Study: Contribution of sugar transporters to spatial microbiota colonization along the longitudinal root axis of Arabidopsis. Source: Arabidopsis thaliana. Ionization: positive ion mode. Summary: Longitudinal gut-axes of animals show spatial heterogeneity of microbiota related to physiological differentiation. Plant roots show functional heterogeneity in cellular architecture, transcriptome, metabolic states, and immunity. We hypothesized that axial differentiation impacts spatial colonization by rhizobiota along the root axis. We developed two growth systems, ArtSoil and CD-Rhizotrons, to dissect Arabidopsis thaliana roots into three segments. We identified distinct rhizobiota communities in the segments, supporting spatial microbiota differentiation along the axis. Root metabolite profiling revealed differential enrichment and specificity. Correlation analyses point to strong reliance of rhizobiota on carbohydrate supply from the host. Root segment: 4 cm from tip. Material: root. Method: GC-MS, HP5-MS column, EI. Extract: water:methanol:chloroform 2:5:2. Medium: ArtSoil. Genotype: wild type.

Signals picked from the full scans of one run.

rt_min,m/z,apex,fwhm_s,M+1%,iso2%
11.12,132.038,6.7e3,2,-,-
11.12,204.101,6.2e3,2,-,-
11.12,235.125,5.9e3,2,-,-
11.12,245.079,5.5e3,2,-,-
11.12,150.058,4.6e3,3,-,-
11.12,172.100,4.4e3,2,20,-
11.12,244.092,4.1e3,2,-,-
11.12,221.096,3.9e3,2,-,-
11.12,205.112,3.1e3,1,-,-
11.12,174.084,6.4e3,2,-,-
11.12,134.049,4.8e3,3,-,-
11.13,133.046,1.8e4,2,-,-
11.13,131.040,1.8e4,3,-,-
11.13,72.041,7.5e3,3,-,-
11.13,155.082,3.9e3,2,-,-
11.13,115.008,3.4e3,3,-,-
11.13,93.545,3.6e3,2,-,-
11.13,141.062,3.3e3,2,-,-
11.13,86.052,3.1e3,2,-,-
11.13,140.058,1.7e4,3,-,-
11.13,214.080,1.4e4,2,-,-
11.13,112.062,7.0e3,2,-,-
11.13,121.542,6.5e3,2,-,-
11.13,66.025,5.3e3,3,-,-
11.13,114.042,3.2e3,2,-,-
11.14,154.075,5.8e3,2,-,-
11.14,107.544,3.8e3,2,-,-
11.14,67.052,3.0e3,2,-,-
11.14,237.125,6.5e3,2,-,-
11.14,283.164,4.6e3,2,-,-
11.14,110.100,3.5e3,2,-,-
11.14,171.113,3.1e3,2,-,-
11.14,222.096,3.0e3,2,-,-
11.15,96.084,2.6e4,2,-,-
11.15,61.013,2.0e4,2,8,7
11.15,82.068,6.9e3,2,-,-
11.15,94.068,6.0e3,2,-,-
11.15,97.091,3.8e3,2,-,-
11.15,122.100,3.1e3,2,-,-
11.15,160.080,3.0e3,2,-,-
11.15,139.089,3.4e3,1,-,-
11.16,186.065,1.3e4,2,16,-
11.16,276.118,1.3e4,2,20,10
11.16,248.123,4.8e3,2,-,-
11.16,173.093,4.6e3,2,-,-
11.16,201.088,3.0e3,2,-,-
11.19,140.091,3.2e3,2,-,-
11.20,216.096,2.7e4,2,22,10
11.20,246.143,1.8e4,2,-,-
11.20,142.073,1.4e4,2,-,-
11.20,172.104,1.2e4,2,21,-
11.20,133.052,1.1e4,1,-,-
11.20,130.059,1.0e4,2,-,-
11.20,232.127,5.5e3,2,-,-
11.20,214.112,5.5e3,2,-,-
11.20,117.054,5.0e3,2,-,-
11.20,158.081,5.0e3,2,-,-
11.20,146.086,4.8e3,2,-,-
11.20,247.143,4.3e3,2,-,-
11.20,68.053,4.0e3,2,-,-
11.20,144.067,3.6e3,2,-,-
11.20,132.047,3.4e3,2,-,-
11.20,102.074,3.2e3,2,-,-
11.20,114.077,3.0e3,2,-,-
11.20,100.061,2.0e4,2,-,-
11.20,143.059,1.3e4,2,-,-
11.20,221.093,3.0e3,3,-,-
11.21,221.095,3.7e3,2,-,-
11.22,71.088,3.0e3,2,-,-
11.24,299.085,4.1e3,2,20,-
11.25,245.165,4.2e3,2,-,-
11.25,194.047,3.2e3,1,-,-
11.26,97.104,1.4e4,2,10,-
11.26,155.112,1.4e4,2,-,-
11.26,173.105,1.3e4,2,-,-
11.26,157.076,9.1e3,2,-,-
11.26,83.053,6.7e3,2,-,-
11.26,109.105,5.7e3,2,-,-
11.26,69.072,5.5e3,2,-,-
11.26,143.058,5.4e3,2,-,-
11.26,229.170,5.3e3,2,-,-
11.26,213.138,5.3e3,2,21,-
11.26,159.088,5.2e3,2,-,-
11.26,127.116,5.1e3,2,-,-
11.26,231.151,4.0e3,2,-,-
11.26,174.107,3.6e3,2,-,-
11.26,115.115,3.2e3,2,14,-
11.26,131.089,3.1e3,3,-,-
11.26,117.041,9.9e3,2,13,8
11.26,139.117,4.4e3,2,-,-
11.26,111.120,4.2e3,2,11,-
11.27,171.083,1.1e4,2,-,-
11.27,100.025,6.3e3,2,-,-
11.27,329.153,3.3e3,2,-,-
11.30,146.067,5.2e3,2,-,-
11.33,278.216,1.0e4,2,24,8
11.33,221.093,5.7e3,2,-,-
11.34,120.085,3.0e3,2,-,-
11.35,117.042,3.7e3,2,-,-
11.36,112.079,3.2e3,2,-,-
11.38,239.065,7.0e3,2,20,12
11.38,342.162,4.3e3,1,32,-
11.39,78.026,8.3e3,19,-,-
11.39,66.023,4.6e3,208,-,-
11.40,217.114,3.2e3,2,21,-
11.41,292.145,8.0e3,2,26,14
11.41,220.103,3.5e3,2,-,-
11.41,117.040,3.0e3,2,-,-
11.45,228.075,6.1e3,2,15,-
11.47,220.110,3.6e3,2,-,-
11.47,218.112,3.2e3,2,24,-
11.50,281.063,5.6e3,2,-,-
11.50,207.041,2.2e4,2,20,14
11.50,295.114,1.5e4,2,34,20
11.50,341.031,1.3e4,2,36,23
11.50,355.083,1.0e4,2,36,28
11.50,267.009,6.1e3,2,29,-
11.50,325.000,5.7e3,1,-,-
11.51,219.130,5.3e3,2,23,-
11.56,217.083,1.3e4,1,-,-
11.57,220.103,3.0e3,2,-,-
11.57,292.145,6.0e3,2,-,-
11.63,156.059,4.9e3,1,-,-
11.63,129.079,3.5e3,2,-,-
11.63,304.115,3.4e3,2,27,-
11.63,198.066,9.4e3,2,19,-
11.63,288.119,4.4e3,2,25,10
11.63,170.070,3.4e3,2,-,-
11.63,89.044,3.1e3,5,-,-
11.66,383.194,3.3e3,2,26,-
11.66,126.021,3.0e3,45,-,-
11.67,102.073,4.8e3,2,-,-
11.67,91.057,2.6e4,2,10,3
11.67,84.048,2.5e4,2,8,6
11.67,105.073,2.2e4,2,11,4
11.67,132.085,1.9e4,2,-,-
11.67,77.032,1.3e4,1,-,-
11.67,78.035,8.8e3,1,-,-
11.67,104.065,8.1e3,2,-,-
11.67,131.072,6.5e3,2,-,-
11.67,159.077,5.9e3,2,17,14
11.67,158.070,5.5e3,2,-,-
11.67,65.041,4.8e3,2,-,-
11.67,299.083,4.7e3,2,24,16
11.67,117.064,4.5e3,2,-,-
11.67,116.063,4.3e3,2,-,-
11.67,118.070,4.0e3,2,-,-
11.67,71.077,3.2e3,2,-,-
11.67,100.060,3.2e3,2,-,-
11.67,250.135,2.1e4,2,22,5
11.67,146.102,1.4e4,2,-,-
11.67,103.058,1.1e4,2,-,-
11.67,114.077,9.3e3,2,-,-
11.67,130.071,8.4e3,2,-,-
11.67,144.086,5.1e3,2,-,-
11.69,184.048,3.1e3,3,-,-
11.70,134.049,4.0e3,46,-,-
11.71,78.027,7.8e3,84,-,-
11.75,117.044,5.7e3,2,12,-
11.80,116.060,8.0e3,2,-,-
11.80,130.038,5.3e3,3,-,-
11.80,159.100,1.4e4,2,15,9
11.80,131.076,4.2e3,1,-,-
11.81,306.162,1.1e4,2,30,19
11.81,75.107,5.0e3,52,-,-
11.81,205.115,5.7e3,2,-,-
11.81,234.119,5.3e3,2,-,-
11.81,117.075,5.3e3,2,-,-
11.81,117.041,4.7e3,2,-,-
11.82,191.099,3.3e3,3,-,-
11.82,218.119,5.0e3,2,-,-
11.83,217.115,1.5e4,1,-,-
11.84,155.094,4.9e3,2,-,-
11.85,116.066,3.2e3,2,-,-
11.86,217.115,1.3e4,2,21,9
11.86,211.009,9.5e3,4,-,-
11.86,283.068,3.0e3,4,18,12
11.89,157.094,4.8e3,2,-,-
11.90,156.089,1.5e4,2,-,-
11.91,342.163,1.8e4,2,35,17
11.91,239.064,1.4e4,2,22,9
11.96,217.115,1.6e4,1,20,-
12.05,115.081,3.1e3,2,-,-
12.05,321.173,3.0e3,2,-,-
12.05,129.090,2.5e4,2,-,-
12.05,100.061,2.4e4,2,14,6
12.05,204.106,2.0e4,2,20,10
12.05,174.100,1.8e4,2,16,9
12.05,133.037,1.4e4,2,-,-
12.05,221.093,1.0e4,2,-,-
12.05,132.038,8.5e3,2,-,-
12.05,72.041,7.1e3,2,-,-
12.05,274.139,6.5e3,2,-,-
12.05,114.076,6.2e3,2,-,-
12.05,202.115,6.0e3,1,-,-
12.05,117.037,5.2e3,1,-,-
12.05,150.056,4.9e3,2,-,-
12.05,276.122,4.0e3,2,24,-
12.05,203.104,3.1e3,1,-,-
12.06,363.185,2.9e4,1,30,14
12.06,218.116,2.4e4,1,26,13
12.06,140.058,2.0e4,2,13,-
12.06,258.108,1.8e4,2,23,9
12.06,158.073,1.7e4,2,-,-
12.06,214.081,8.5e3,2,-,-
12.06,320.165,7.7e3,2,-,-
12.06,245.134,7.3e3,2,-,-
12.06,61.013,6.6e3,2,8,14
12.06,112.062,5.0e3,2,-,-
12.06,186.066,4.7e3,2,-,-
12.06,113.069,3.8e3,2,-,-
12.07,217.114,1.2e4,2,-,-
12.07,146.085,3.4e3,2,-,-
12.09,267.096,1.5e4,2,24,11
12.09,223.105,1.2e4,1,26,15
12.09,193.075,6.3e3,2,19,-
12.09,282.120,3.4e3,1,-,-
12.14,218.111,1.6e4,2,20,8
12.14,192.127,7.8e3,2,22,-
12.14,153.078,3.7e3,2,-,-
12.15,82.068,2.7e4,2,-,-
12.15,80.052,1.9e4,2,-,-
12.15,108.084,1.9e4,2,-,-
12.15,83.077,1.9e4,2,13,-
12.15,94.069,1.7e4,2,-,-
12.15,69.072,1.4e4,2,-,-
12.15,170.106,1.3e4,2,12,9
12.15,67.056,1.3e4,2,-,-
12.15,93.073,1.2e4,2,-,-
12.15,136.117,1.0e4,2,-,-
12.15,185.130,1.0e4,2,15,9
12.15,134.101,1.0e4,2,13,-
12.15,97.093,9.7e3,2,-,-
12.15,81.067,9.0e3,2,-,-
12.15,122.101,8.5e3,2,-,-
12.15,91.057,7.5e3,2,14,-
12.15,95.087,7.2e3,2,-,-
12.15,62.019,7.1e3,2,-,-
12.15,87.029,4.7e3,2,14,-
12.15,109.093,4.5e3,2,-,-
12.15,68.059,4.1e3,2,-,-
12.15,63.010,3.8e3,2,-,-
12.15,103.060,3.2e3,3,-,-
12.15,121.105,3.0e3,2,-,-
12.21,217.115,6.4e3,2,26,13
12.22,86.045,5.1e3,2,-,-
12.22,197.118,9.3e3,2,17,-
12.22,333.149,4.3e3,2,33,-
12.22,89.045,3.9e3,2,13,-
12.22,286.188,3.2e3,2,-,-
12.23,204.108,3.1e3,2,21,-
12.24,285.072,3.9e3,2,21,16
12.25,226.133,5.1e3,2,23,-
12.25,226.135,4.6e3,2,25,-
12.26,117.041,1.6e4,2,12,-
12.26,257.203,9.2e3,2,22,-
12.26,129.043,5.2e3,2,-,-
12.28,211.009,3.7e3,2,17,-
12.34,591.198,3.4e3,1,60,39
12.37,356.247,3.8e3,1,-,-
12.37,267.010,2.3e4,2,26,19
12.37,359.080,4.6e3,2,29,-
12.37,341.035,4.1e3,2,-,-
12.37,248.998,3.9e3,2,-,-
12.37,325.006,3.8e3,2,36,-
12.37,577.148,3.6e3,2,56,50
12.38,326.979,1.8e4,2,31,21
12.38,415.052,1.8e4,2,43,29
12.38,384.970,1.0e4,2,37,31
12.38,207.041,8.4e3,3,23,14
12.38,339.051,5.0e3,3,37,-
12.38,489.075,4.5e3,2,-,-
12.38,117.037,4.5e3,2,-,-
12.38,265.030,3.4e3,2,-,-
12.38,231.132,1.0e4,2,-,-
12.38,69.034,1.0e4,2,-,-
12.38,217.115,7.1e3,2,-,-
12.38,189.083,4.9e3,2,24,-
12.38,399.019,4.8e3,2,-,-
12.38,333.150,3.7e3,2,-,-
12.38,133.048,6.1e3,2,-,-
12.38,83.016,4.7e3,2,-,-
12.38,205.112,3.7e3,2,-,-
12.48,204.107,4.0e3,3,-,-
12.50,307.168,3.5e3,2,-,-
12.51,217.115,1.4e4,5,-,-
12.52,245.112,1.4e4,2,25,-
12.52,69.032,4.8e3,2,-,-
12.53,221.093,3.2e3,6,-,-
12.54,190.102,5.2e3,1,-,-
12.54,216.101,4.0e3,2,-,-
12.54,144.057,3.1e3,1,-,-
12.54,116.057,2.1e4,1,-,-
12.54,74.049,1.8e4,2,-,-
12.54,218.112,1.5e4,1,-,-
12.54,258.131,1.4e4,1,-,-
12.54,131.078,1.4e4,2,-,-
12.54,100.061,1.3e4,1,-,-
12.54,202.080,1.2e4,1,-,-
12.54,159.089,1.1e4,2,20,10
12.54,189.097,9.4e3,1,-,-
12.54,117.081,9.1e3,1,-,-
12.54,348.184,6.2e3,2,-,-
12.54,333.159,6.1e3,2,32,-
12.54,133.086,5.9e3,1,-,-
12.54,215.111,5.7e3,1,-,-
12.54,243.108,5.4e3,1,-,-
12.54,142.087,5.3e3,1,-,-
12.54,133.040,5.2e3,2,-,-
12.54,219.113,4.4e3,2,-,-
12.54,128.059,4.1e3,2,-,-
12.54,259.130,3.9e3,2,-,-
12.54,114.078,3.8e3,2,-,-
12.54,72.041,3.3e3,2,-,-
12.54,316.134,3.2e3,2,-,-
12.55,305.151,4.2e3,2,-,-
12.55,128.057,4.0e3,2,-,-
12.55,408.215,3.7e3,2,40,-
12.55,246.121,3.3e3,1,-,-
12.55,271.092,3.1e3,1,27,-
12.55,103.060,4.5e3,6,-,-
12.60,155.091,3.2e3,2,-,-
12.62,174.119,6.8e3,2,20,10
12.65,197.139,6.0e3,2,18,-
12.65,155.091,4.0e3,2,-,-
12.66,147.180,4.4e3,3,-,-
12.70,307.169,1.5e4,2,28,15
12.70,103.060,1.3e4,2,11,-
12.70,189.084,6.7e3,2,-,-
12.70,129.044,5.0e3,2,-,-
12.70,277.156,3.5e3,2,-,-
12.70,187.121,4.0e3,2,-,-
12.70,133.043,3.4e3,3,-,-
12.71,169.110,5.5e3,2,-,-
12.71,117.041,5.3e3,2,-,-
12.71,303.155,3.9e3,2,27,24
12.71,187.122,3.6e3,2,-,-
12.71,204.107,4.7e3,3,-,-
12.73,139.073,4.2e3,3,-,-
12.73,230.118,3.8e3,2,-,-
12.74,229.126,6.8e3,3,-,-
12.74,155.104,1.6e4,3,-,-
12.74,84.047,1.3e4,3,11,-
12.74,74.049,9.7e3,8,-,-
12.74,116.056,7.7e3,3,-,-
12.74,90.076,5.9e3,3,-,-
12.74,275.134,3.6e3,2,-,-
12.74,157.089,1.1e4,3,-,-
12.74,83.063,8.1e3,3,-,-
12.74,158.075,6.4e3,4,-,-
12.74,130.064,3.2e3,2,-,-
12.75,131.076,7.3e3,3,15,-
12.76,166.076,4.4e3,2,-,-
12.77,224.100,4.5e3,2,-,-
12.78,277.208,2.0e4,2,24,7
12.78,292.233,8.8e3,2,27,8
12.79,129.043,2.7e4,1,-,-
12.79,217.115,8.6e3,2,-,-
12.79,155.055,7.3e3,2,-,-
12.79,307.163,3.9e3,1,-,-
12.79,101.045,3.4e3,2,-,-
12.79,259.127,3.2e3,1,-,-
12.79,306.161,9.4e3,1,33,18
12.79,288.132,8.4e3,1,31,-
12.79,275.170,8.6e3,2,25,-
12.79,218.115,3.2e3,2,-,-
12.79,133.038,3.0e3,2,-,-
12.80,171.100,3.1e3,2,-,-
12.82,207.040,3.3e3,4,-,-
12.82,83.087,4.2e3,2,-,-
12.83,97.105,2.1e4,2,11,-
12.83,123.121,5.5e3,2,-,-
12.83,137.138,3.9e3,2,-,-
12.83,69.072,4.8e3,3,-,-
12.83,81.072,3.2e3,2,-,-
12.83,231.130,5.1e3,2,-,-
12.84,277.157,1.0e4,2,-,-
12.84,160.085,9.6e3,2,-,-
12.84,189.084,8.8e3,2,-,-
12.84,321.148,5.5e3,2,33,19
12.84,133.041,3.1e3,4,-,-
12.85,232.127,4.5e3,2,-,-
12.86,309.145,4.3e3,2,-,-
12.86,345.151,4.2e3,1,38,19
12.86,255.096,3.7e3,1,-,-
12.86,345.148,4.3e3,1,37,18
12.87,174.119,4.1e3,2,-,-
12.87,319.169,3.6e3,2,-,-
12.88,307.169,3.7e3,2,31,-
12.90,272.161,3.8e3,2,-,-
12.91,103.059,1.1e4,1,-,-
12.91,103.023,8.5e3,2,-,-
12.91,161.070,7.5e3,1,16,44
12.91,113.046,4.7e3,2,-,-
12.91,89.045,4.5e3,2,-,-
12.91,169.075,4.1e3,2,-,-
12.91,129.076,2.5e4,1,-,-
12.91,117.041,2.0e4,1,11,13
12.91,129.041,1.8e4,1,-,-
12.91,243.131,1.5e4,1,28,-
